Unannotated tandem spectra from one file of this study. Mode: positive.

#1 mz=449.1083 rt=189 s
449.1085	100

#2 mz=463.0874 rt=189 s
463.0876	100

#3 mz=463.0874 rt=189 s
287.0549	100
463.0867	7

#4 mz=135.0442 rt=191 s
135.0443	100

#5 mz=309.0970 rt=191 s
309.0970	100

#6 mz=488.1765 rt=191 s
488.1768	100

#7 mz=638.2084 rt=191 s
638.2087	100

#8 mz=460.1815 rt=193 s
460.1820	100

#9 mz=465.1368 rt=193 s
465.1362	100

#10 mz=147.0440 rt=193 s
145.0494	3
147.0440	100

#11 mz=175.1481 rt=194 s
175.1481	100

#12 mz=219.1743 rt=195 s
219.1742	100

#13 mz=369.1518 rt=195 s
369.1519	100

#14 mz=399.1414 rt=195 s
399.1413	100

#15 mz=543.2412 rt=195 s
543.2411	100

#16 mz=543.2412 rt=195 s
69.0460	30
82.9893	21
96.9384	47
96.9452	100
249.1739	21
255.2102	24
289.0539	25
316.9493	24
333.3638	27
543.2380	61

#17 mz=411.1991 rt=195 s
411.1992	100

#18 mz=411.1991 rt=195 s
68.0217	3
96.9413	5
113.9464	4
127.8406	4
181.1836	3
302.1753	3
411.1986	100

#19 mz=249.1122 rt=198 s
249.1123	100

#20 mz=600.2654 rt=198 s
600.2655	100

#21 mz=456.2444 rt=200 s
456.2444	100

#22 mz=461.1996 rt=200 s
461.1998	100

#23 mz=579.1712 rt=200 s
579.1713	100

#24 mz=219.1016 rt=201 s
217.1063	2
219.1017	100

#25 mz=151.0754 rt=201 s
151.0752	100

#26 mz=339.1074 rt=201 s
339.1069	100

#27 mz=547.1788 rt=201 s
547.1779	100

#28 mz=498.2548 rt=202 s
498.2549	100

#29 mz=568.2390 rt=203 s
568.2390	100

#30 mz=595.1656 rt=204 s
595.1653	100

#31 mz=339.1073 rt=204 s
339.1069	100

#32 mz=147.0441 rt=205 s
147.0443	100

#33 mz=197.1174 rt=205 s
197.1176	100

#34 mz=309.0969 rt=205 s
309.0972	100

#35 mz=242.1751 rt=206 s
242.1751	100

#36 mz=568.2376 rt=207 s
568.2369	100

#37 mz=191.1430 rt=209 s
191.1431	100

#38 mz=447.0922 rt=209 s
447.0924	100

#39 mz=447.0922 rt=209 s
271.0602	100
447.0926	6

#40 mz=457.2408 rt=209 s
456.2452	4
457.2409	100
